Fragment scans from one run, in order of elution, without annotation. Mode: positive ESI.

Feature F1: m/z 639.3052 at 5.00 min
267.1739;1000 / 137.0618;981 / 72.0818;834 / 250.1472;576 / 639.3030;511 / 345.1476;382 / 462.2711;378 / 285.1166;273 / 126.0237;224 / 480.2834;200

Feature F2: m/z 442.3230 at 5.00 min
371.2630;1000 / 353.2517;882 / 389.2729;384 / 145.1035;194 / 157.1037;182 / 119.0874;173 / 81.0711;158 / 95.0869;153 / 107.0870;150 / 105.0714;147

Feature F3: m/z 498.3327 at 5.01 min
462.2641;1000 / 126.0238;999 / 108.0494;919 / 434.3326;686 / 337.2570;628 / 398.3104;432 / 416.3206;399 / 480.3286;393 / 498.3349;236 / 159.1196;232

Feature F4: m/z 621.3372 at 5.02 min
373.1806;1000 / 589.3102;942 / 346.1963;558 / 464.2247;470 / 299.1429;315 / 465.2322;258 / 333.1880;236 / 137.0615;155 / 348.2119;148 / 337.1122;136

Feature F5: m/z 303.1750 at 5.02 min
180.1047;1000 / 124.0777;327 / 257.1320;137 / 138.0931;98 / 303.1742;98 / 120.0828;97 / 285.1274;76 / 121.0906;75 / 96.0822;47 / 229.1368;34

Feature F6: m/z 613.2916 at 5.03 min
462.2741;1000 / 126.0239;688 / 480.2847;543 / 498.2958;465 / 337.2574;366 / 209.1356;267 / 319.2466;208 / 516.3067;201 / 227.1465;199 / 208.0669;143

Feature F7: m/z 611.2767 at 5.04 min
478.2688;1000 / 126.0238;890 / 514.2906;655 / 335.2414;631 / 460.2580;478 / 496.2796;296 / 317.2309;215 / 531.3166;209 / 208.0666;209 / 235.1516;171

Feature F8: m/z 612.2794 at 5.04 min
126.0238;1000 / 479.2721;702 / 478.2685;571 / 335.2421;419 / 336.2447;396 / 515.2932;391 / 461.2605;342 / 514.2914;330 / 208.0670;280 / 460.2564;273

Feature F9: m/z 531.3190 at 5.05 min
126.0238;1000 / 478.2690;628 / 496.2805;376 / 335.2415;275 / 460.2585;216 / 514.2894;206 / 353.2522;141 / 145.1036;123 / 107.0871;111 / 124.0445;104

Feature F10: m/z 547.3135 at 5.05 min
512.2748;1000 / 387.2583;519 / 126.0238;426 / 95.0870;140 / 93.0712;116 / 145.1034;79 / 107.0872;75 / 124.0445;72 / 81.0711;72 / 147.1184;66

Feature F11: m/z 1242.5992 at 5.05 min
462.2742;1000 / 126.0239;711 / 337.2573;633 / 70.0662;289 / 227.1464;259 / 319.2456;258 / 209.1351;236 / 84.0819;218 / 159.1191;196 / 199.1511;168

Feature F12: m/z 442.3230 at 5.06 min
371.2629;1000 / 353.2521;667 / 389.2737;359 / 95.0869;156 / 335.2413;133 / 81.0710;121 / 157.1036;116 / 145.1033;111 / 93.0712;103 / 159.1190;102

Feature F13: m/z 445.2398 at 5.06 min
137.0618;1000 / 72.0818;600 / 250.1470;512 / 267.1741;427 / 445.2393;406 / 179.0733;129 / 249.1630;51 / 373.2690;40 / 355.2583;37 / 391.2755;22

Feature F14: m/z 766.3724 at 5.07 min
180.1045;1000 / 303.1747;396 / 339.1236;345 / 124.0777;202 / 464.2097;152 / 138.0934;83 / 120.0824;51 / 265.0853;44 / 86.0977;44 / 321.1111;36

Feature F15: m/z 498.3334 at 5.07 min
462.2666;1000 / 126.0239;934 / 337.2571;646 / 108.0494;525 / 434.3331;288 / 398.3110;249 / 159.1191;243 / 157.1035;211 / 209.1355;204 / 95.0867;195

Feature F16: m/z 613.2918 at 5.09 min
462.2738;1000 / 126.0238;647 / 480.2847;583 / 498.2951;426 / 337.2572;366 / 209.1356;208 / 319.2465;203 / 516.3058;188 / 227.1465;151 / 208.0668;130

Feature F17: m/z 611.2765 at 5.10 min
478.2691;1000 / 126.0239;743 / 514.2910;658 / 335.2416;549 / 460.2576;363 / 496.2798;257 / 208.0669;208 / 317.2308;191 / 531.3182;188 / 227.1463;138

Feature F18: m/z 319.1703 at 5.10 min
148.0779;1000 / 166.0887;827 / 194.0841;454 / 301.1582;243 / 273.1638;238 / 134.0620;148 / 106.0669;116 / 124.0775;80 / 319.1689;61 / 132.0830;54

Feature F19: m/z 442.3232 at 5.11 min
371.2630;1000 / 353.2523;854 / 389.2737;624 / 211.1511;189 / 335.2420;175 / 95.0869;165 / 157.1036;160 / 159.1192;141 / 81.0711;124 / 145.1034;118

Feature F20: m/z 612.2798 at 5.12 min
126.0238;1000 / 479.2716;642 / 478.2690;556 / 515.2941;448 / 335.2418;403 / 336.2451;362 / 514.2911;338 / 461.2621;318 / 462.2743;287 / 460.2582;283

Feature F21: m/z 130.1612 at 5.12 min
130.1611;1000 / 88.1134;550 / 74.0247;135 / 87.0053;122 / 84.0820;77 / 57.0710;73 / 74.0976;54 / 84.0457;39 / 78.0001;39 / 85.0661;29

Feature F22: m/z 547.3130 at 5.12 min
512.2748;1000 / 126.0238;657 / 387.2565;274 / 494.2600;253 / 93.0712;137 / 95.0868;129 / 119.0872;108 / 107.0872;104 / 105.0714;104 / 351.2354;101

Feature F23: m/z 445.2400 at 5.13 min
137.0618;1000 / 72.0818;711 / 250.1472;551 / 267.1740;471 / 445.2391;430 / 179.0731;122 / 373.2700;36 / 249.1630;30 / 391.2799;23 / 427.2917;21

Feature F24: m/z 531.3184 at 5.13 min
126.0238;1000 / 478.2673;804 / 496.2780;644 / 335.2420;461 / 460.2564;357 / 124.0448;258 / 514.2889;195 / 159.1189;156 / 105.0713;143 / 353.2520;141

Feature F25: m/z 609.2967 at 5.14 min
476.2896;1000 / 180.1045;944 / 124.0445;908 / 335.2415;691 / 494.3005;487 / 303.1746;433 / 512.3121;363 / 458.2791;311 / 209.1350;308 / 317.1540;256

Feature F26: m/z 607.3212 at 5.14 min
180.1046;1000 / 317.1542;838 / 303.1754;420 / 124.0778;265 / 359.1649;246 / 482.2361;205 / 301.1604;137 / 315.1381;115 / 138.0931;107 / 120.0824;90

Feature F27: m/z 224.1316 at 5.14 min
224.1313;1000 / 93.0713;607 / 165.0570;351 / 121.0667;218 / 79.0554;193 / 58.0663;147 / 91.0555;144 / 119.0509;92 / 60.0819;89 / 113.9653;51

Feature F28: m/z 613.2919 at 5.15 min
462.2736;1000 / 126.0238;620 / 480.2844;551 / 498.2954;426 / 337.2570;375 / 319.2465;213 / 209.1354;207 / 516.3066;182 / 227.1463;163 / 199.1509;139

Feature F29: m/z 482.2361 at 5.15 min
359.1648;1000 / 482.2353;787 / 358.1570;623 / 299.1433;303 / 271.1479;296 / 331.1709;259 / 330.1623;187 / 269.1323;173 / 211.1260;168 / 152.0726;142

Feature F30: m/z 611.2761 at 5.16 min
478.2690;1000 / 126.0238;823 / 514.2905;659 / 335.2414;656 / 460.2577;427 / 496.2801;274 / 317.2303;228 / 208.0668;204 / 531.3179;200 / 227.1461;178

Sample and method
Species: Mus musculus
MS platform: Q Exactive
Study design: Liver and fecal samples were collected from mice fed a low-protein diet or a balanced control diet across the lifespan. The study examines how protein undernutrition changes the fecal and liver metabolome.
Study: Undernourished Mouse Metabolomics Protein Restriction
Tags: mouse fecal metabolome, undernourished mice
